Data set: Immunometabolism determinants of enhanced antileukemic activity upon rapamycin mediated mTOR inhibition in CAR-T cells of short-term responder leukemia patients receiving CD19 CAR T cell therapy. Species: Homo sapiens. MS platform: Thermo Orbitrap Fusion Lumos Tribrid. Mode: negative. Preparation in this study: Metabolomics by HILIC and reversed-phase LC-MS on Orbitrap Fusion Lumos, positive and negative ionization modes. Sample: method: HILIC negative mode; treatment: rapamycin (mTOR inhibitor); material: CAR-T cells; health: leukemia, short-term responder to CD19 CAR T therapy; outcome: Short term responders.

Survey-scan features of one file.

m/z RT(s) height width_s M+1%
77.055 643 1.4e7 3 3
120.039 643 2.9e6 4 -
102.028 643 2.8e6 2 4
287.060 643 2.0e6 5 9
409.112 643 5.8e5 4 15
453.076 644 9.1e5 5 13
117.020 644 8.0e5 4 -
102.028 644 2.7e6 4 5
77.055 645 1.1e7 2 -
206.022 645 1.1e6 6 4
225.029 645 1.5e6 8 -
307.033 646 8.4e5 6 -
239.071 647 8.6e5 3 7
127.001 648 1.1e6 7 -
89.024 648 6.9e5 9 -
73.029 648 5.3e5 15 -
223.020 648 1.3e6 6 -
305.023 648 1.3e6 4 8
146.966 648 1.1e6 4 -
172.958 648 1.0e6 4 -
387.026 648 7.4e5 4 12
119.017 648 6.2e5 6 3
266.082 649 7.2e5 8 8
309.042 650 5.7e5 3 -
77.055 650 4.5e6 3 4
206.022 650 9.3e5 4 5
265.078 651 2.4e6 3 -
339.068 651 1.0e6 3 -
121.044 652 7.1e7 4 5
77.055 652 6.5e6 4 3
120.038 652 1.5e6 4 -
317.086 652 1.3e6 4 4
102.028 652 1.2e6 3 5
295.104 652 2.5e6 4 4
106.078 653 5.8e6 4 -
347.113 653 5.3e6 3 -
88.067 653 4.9e6 4 -
151.071 653 1.2e8 4 0
173.053 653 6.8e6 4 -
150.068 653 5.5e6 4 -
369.095 653 5.4e6 4 -
325.131 653 4.5e6 3 -
86.051 653 1.5e6 4 -
543.155 653 1.0e6 3 -
565.137 653 7.9e5 4 -
236.048 653 6.1e5 3 -
255.056 654 1.3e6 6 2
119.035 655 7.5e5 11 -
433.133 655 8.2e5 3 8
411.151 656 1.2e6 4 8
411.057 656 5.6e5 2 -
117.019 657 3.4e6 8 4
73.030 657 9.2e5 6 4
320.030 657 6.3e5 8 14
237.091 657 1.8e8 5 9
287.994 657 2.5e6 11 13
79.957 657 5.5e5 5 -
475.190 658 2.8e6 4 18
119.035 658 1.1e6 3 -
497.172 659 6.1e6 5 18
145.051 659 8.8e5 4 6
211.076 659 5.7e5 7 -
319.094 660 3.6e6 8 10
411.057 660 1.0e6 3 18
89.024 660 7.8e5 35 -
322.069 660 1.4e6 4 8
401.098 660 7.5e5 5 14
112.986 661 3.3e6 41 -
182.989 662 1.1e6 213 4
119.017 662 6.2e5 78 -
223.020 663 7.7e5 26 -
127.001 664 7.5e5 14 -
305.023 665 7.0e5 23 -
146.966 666 9.2e5 6 -
127.001 666 7.4e5 2 -
127.001 668 6.7e5 8 -
85.004 671 7.2e5 5 -
127.001 675 5.6e5 8 -
155.002 684 8.2e5 32 -
193.065 687 4.3e6 4 6
172.036 697 1.0e6 4 11
245.043 697 8.6e5 4 6
154.947 701 6.0e5 55 -
155.002 704 9.7e5 22 -
98.972 704 5.5e5 55 -
256.961 705 6.0e5 46 -
196.994 708 8.1e5 78 -
316.117 710 3.4e6 4 10
242.080 710 3.3e6 4 7
145.062 711 9.7e6 7 6
319.027 711 7.8e5 6 9
227.065 711 1.0e6 8 8
313.113 711 8.2e5 5 10
127.051 711 6.6e5 6 7
112.986 712 3.2e6 16 -
73.029 715 7.2e5 262 11
104.035 716 1.6e6 6 4
179.056 716 9.8e6 4 7
174.041 716 8.8e6 4 7
239.077 716 8.5e6 4 9
215.033 716 2.2e6 5 7
117.019 716 1.2e6 11 5
119.035 716 6.9e5 16 -
131.046 718 6.3e5 2 -
131.046 722 1.8e6 5 4
214.049 722 4.4e6 4 6
155.002 723 9.4e5 5 -
112.986 724 2.7e6 5 -
119.035 724 6.5e5 7 -
131.046 725 1.5e6 5 -
98.972 726 6.0e5 25 -
117.019 726 9.1e5 7 -
310.902 726 5.6e5 25 -
154.947 728 6.5e5 7 -
174.954 728 5.4e5 63 -
234.976 729 7.1e5 50 -
155.002 730 9.8e5 7 -
172.958 731 3.7e6 63 -
232.925 731 2.5e6 25 -
292.892 731 6.4e5 25 -
232.979 731 5.4e5 54 -
155.002 732 9.5e5 2 3
208.935 732 1.2e6 24 -
286.912 732 5.7e5 23 -
210.931 732 5.5e5 24 -
346.056 734 6.7e6 9 10
428.059 734 5.6e5 10 -
116.929 735 5.3e5 23 -
117.019 736 1.2e6 10 -
171.006 736 1.0e6 9 3
154.947 739 6.2e5 3 -
323.029 740 1.2e6 8 10
96.970 740 1.0e6 18 -
117.019 741 1.2e6 5 -
155.002 741 9.5e5 7 -
168.028 743 8.1e5 4 5
138.971 743 7.4e5 11 -
146.046 744 3.9e7 3 6
102.056 744 3.2e6 4 4
315.081 744 2.7e6 3 9
147.049 744 2.3e6 4 13
337.063 744 1.4e6 3 10
359.045 744 7.0e5 3 13
128.035 744 3.0e6 4 5
287.987 745 5.5e5 4 -
266.005 745 1.3e6 4 5
244.023 746 1.5e6 3 5
78.959 746 4.5e6 2 -
229.012 749 9.7e5 7 5
111.009 749 8.1e5 8 -
78.959 749 1.2e7 2 0
236.903 749 7.9e5 17 -
155.002 749 5.9e5 6 -
292.924 750 5.5e6 11 1
314.906 750 2.1e6 16 -
216.928 750 2.0e6 24 -
412.883 750 1.2e6 13 -
119.035 750 1.1e6 16 -
414.846 750 8.9e5 8 -
196.895 750 7.2e5 11 -
390.901 750 6.9e5 8 -
278.950 750 5.8e5 12 5
194.039 750 5.8e5 53 -
96.970 750 2.9e7 5 0
78.959 750 1.4e7 4 0
176.936 750 9.3e6 14 0
198.918 750 8.1e5 25 -
194.947 751 1.9e7 13 0
195.045 751 1.8e7 55 -
334.880 751 1.6e6 12 5
96.970 751 2.6e7 4 -
191.020 751 1.5e7 54 7
111.009 751 8.4e5 4 14
254.913 754 2.5e6 19 -
78.959 754 1.2e7 5 -
132.030 755 1.4e6 4 5
196.048 755 1.2e6 55 -
111.009 755 8.6e5 3 6
78.959 756 9.6e6 3 -
96.970 757 2.0e7 13 -
132.030 757 1.4e6 8 -
96.961 759 8.5e5 5 -
155.002 759 5.7e5 4 -
362.051 759 7.8e5 6 10
336.888 759 6.4e5 27 -
558.065 761 5.5e5 4 17
78.959 763 6.2e6 2 -
154.975 764 7.9e5 7 -
333.060 766 1.0e6 4 10
606.076 766 5.8e5 4 19
111.009 767 7.8e5 40 -
174.947 767 1.4e6 27 -
173.104 768 5.9e5 9 6
96.969 769 1.0e7 5 -
155.002 769 5.5e5 10 -
78.959 770 5.6e6 4 -
259.022 770 6.5e5 6 7
96.961 772 1.1e7 3 -
96.961 773 1.9e7 5 0
194.928 773 1.2e6 4 -
194.937 773 1.0e6 6 -
78.959 777 3.3e6 3 -
354.062 777 6.3e5 4 11
78.959 778 3.3e6 3 -
96.970 779 7.3e6 11 -
78.959 783 3.2e6 3 -
96.970 788 5.9e6 6 -
78.959 790 2.6e6 3 -
78.959 791 2.6e6 12 -
96.970 793 5.1e6 5 -
133.014 795 7.1e5 33 5
96.970 799 4.4e6 14 -
78.959 802 1.7e6 10 -
172.958 806 9.1e5 117 -
155.002 806 7.4e5 63 -
201.026 810 2.3e6 23 22
78.959 812 1.2e6 4 -
96.970 813 2.7e6 8 -
96.970 819 2.4e6 3 -
78.959 822 9.8e5 3 -
96.970 827 2.2e6 7 -
96.970 833 2.0e6 12 -
155.002 840 6.2e5 42 -
217.003 841 3.3e6 111 7
96.970 843 1.7e6 3 -
232.975 849 2.6e6 92 -
89.024 875 1.2e6 3 -
89.024 880 1.2e6 5 -
96.970 894 1.3e6 7 -
283.264 895 6.7e5 21 19
155.002 896 6.1e5 21 -
89.024 899 1.3e6 22 -
119.035 899 7.4e5 63 -
83.025 901 1.4e6 2 -
75.009 901 1.2e6 13 -
98.025 903 1.8e6 16 -
98.025 904 1.6e6 3 -
83.025 905 1.9e6 3 -
96.970 906 1.2e6 3 -
83.025 913 2.3e6 5 -
191.020 916 9.2e5 18 -
109.041 917 2.5e6 2 -
83.025 917 4.4e6 5 4
95.025 917 8.5e5 5 5
92.025 917 8.2e5 4 4
122.036 917 7.4e5 4 5
107.025 917 7.0e5 4 5
106.041 918 7.1e6 4 6
91.030 918 1.3e6 5 6
82.030 918 6.2e5 5 5
148.052 918 5.7e5 5 -
136.052 918 5.5e5 5 7
109.041 918 2.5e6 3 5
97.041 918 6.6e5 5 5
134.036 918 5.3e5 5 7
106.041 919 7.8e6 3 5
96.970 919 1.6e6 15 -
78.959 919 7.9e5 18 -
195.045 920 7.2e5 18 -
